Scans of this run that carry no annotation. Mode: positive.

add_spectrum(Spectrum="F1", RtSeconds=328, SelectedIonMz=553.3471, mz_array=[169.0386,184.9687,211.1317,212.1213,260.0896,297.0816,328.1198,357.1863,358.1917,385.2361,407.2799,408.2823,409.3036,497.2714,509.1081], intensity_array=[11,11,53,9,7,11,9,68,25,8,100,16,17,7,8])

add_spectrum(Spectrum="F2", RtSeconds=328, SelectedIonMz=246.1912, mz_array=[162.1248,175.1002,191.1219,203.1303,215.0556,216.1413,217.1452,230.1558,231.1600,244.1711,246.1876], intensity_array=[7,5,6,7,9,25,9,58,23,7,100])

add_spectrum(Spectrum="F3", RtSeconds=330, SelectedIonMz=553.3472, mz_array=[163.1570,187.0636,188.0587,211.1324,212.1396,227.1864,239.1768,288.2057,305.1665,349.1836,357.1897,358.1859,383.1679,385.1168,385.2169,407.2768,408.2962,409.3019,409.8045,499.2627,509.0951,523.3451], intensity_array=[6,7,12,100,6,8,7,7,7,9,84,6,9,8,9,60,6,13,6,7,7,7])

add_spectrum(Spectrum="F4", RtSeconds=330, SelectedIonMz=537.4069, mz_array=[136.1212,153.1308,171.0082,182.1619,186.1493,199.1706,200.1703,210.1761,251.0411,268.1796,271.1417,307.0959,342.2151,351.2472,363.1732,371.2163,394.1377,420.2314,441.2321,497.2884,498.2926], intensity_array=[12,36,13,15,23,19,15,15,11,18,11,11,13,13,32,14,11,16,21,100,15])

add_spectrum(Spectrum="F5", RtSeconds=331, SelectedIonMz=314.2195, mz_array=[81.0686,123.1212,129.9680,146.0604,147.0651,159.0733,170.0925,174.0616,175.0656,176.0459,177.0622,184.0767,186.0248,188.0692,189.0740,199.0716,202.0776,203.0937,222.0850,226.1021,272.1632,312.1952], intensity_array=[9,17,9,55,36,10,19,15,100,8,14,20,11,74,10,10,8,14,9,13,12,12])

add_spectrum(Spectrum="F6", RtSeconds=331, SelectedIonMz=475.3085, mz_array=[147.1174,251.0492,252.0520,262.1596,286.1758,292.0599,307.1129,308.1140,309.1209,312.2893,316.2781,363.1714,364.1693,419.2325,420.2445,439.4047,473.3458], intensity_array=[11,100,16,7,20,6,79,32,9,7,5,77,17,7,6,5,6])

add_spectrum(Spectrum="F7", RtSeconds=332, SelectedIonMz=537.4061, mz_array=[73.0699,101.0613,121.0998,123.1212,129.1337,135.1117,140.1137,153.0835,154.1291,163.1489,164.0865,175.1338,181.1568,185.1653,199.1639,283.2653,313.2250,357.1855,369.2010,441.2105,497.2884,498.2699], intensity_array=[29,49,29,33,29,38,30,52,62,62,30,37,44,46,46,34,34,100,71,37,39,36])

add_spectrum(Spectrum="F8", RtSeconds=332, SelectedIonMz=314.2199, mz_array=[115.0607,128.0135,130.0625,147.0713,148.0701,162.0517,163.1082,174.0524,175.0619,176.0756,185.0813,186.0580,187.0549,188.0710,189.0829,198.0837,212.0933,216.1067,256.1672,260.0640,298.0819,312.1713], intensity_array=[25,23,15,15,15,15,17,23,100,22,25,90,14,97,26,23,16,27,19,23,15,26])

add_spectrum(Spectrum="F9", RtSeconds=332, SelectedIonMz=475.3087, mz_array=[147.1177,160.0779,172.1186,184.0768,251.0441,252.0467,254.0598,272.1819,286.1750,287.1895,307.1115,308.1058,313.2589,333.9995,345.3590,348.1245,363.1726,365.1731,471.4477], intensity_array=[6,8,5,6,100,8,6,6,10,5,50,10,4,6,6,6,53,6,5])

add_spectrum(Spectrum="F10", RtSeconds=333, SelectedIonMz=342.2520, mz_array=[158.0601,159.0680,160.0754,162.0517,171.0666,172.0730,175.0672,176.0629,185.0813,186.0542,187.0501,188.0748,189.0802,192.0569,198.0883,199.0897,212.0699,214.1094,220.9562,240.2328,241.1375,340.2444], intensity_array=[38,24,73,27,33,36,41,27,31,62,25,100,50,40,29,27,30,34,34,26,27,36])

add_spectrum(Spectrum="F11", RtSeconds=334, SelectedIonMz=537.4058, mz_array=[117.0868,137.1348,152.1547,153.1312,154.1372,163.1459,171.1504,172.1442,182.1582,185.1511,199.1802,200.1709,283.2611,285.9602,323.1744,340.3284,363.1865,369.2120,392.4198,497.2772,498.3065], intensity_array=[44,40,27,30,25,60,30,100,30,45,47,37,48,38,29,34,40,31,26,89,34])

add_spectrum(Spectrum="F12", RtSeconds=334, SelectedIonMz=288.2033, mz_array=[133.0529,144.0725,146.0605,147.0717,148.0783,159.0689,162.0570,174.0271,175.0641,176.0693,177.0601,184.0823,186.0568,187.0672,188.0698,189.0810,200.0689,202.0906,272.2036,276.1509,285.3461,286.1831], intensity_array=[6,6,21,5,7,10,8,7,77,30,5,6,100,9,35,9,10,16,5,6,6,90])

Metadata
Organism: Pseudomonas aeruginosa
Instrument: microTOF LC
Extract: ethyl acetate/methanol
Genotype: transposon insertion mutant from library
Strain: PA14
Dataset: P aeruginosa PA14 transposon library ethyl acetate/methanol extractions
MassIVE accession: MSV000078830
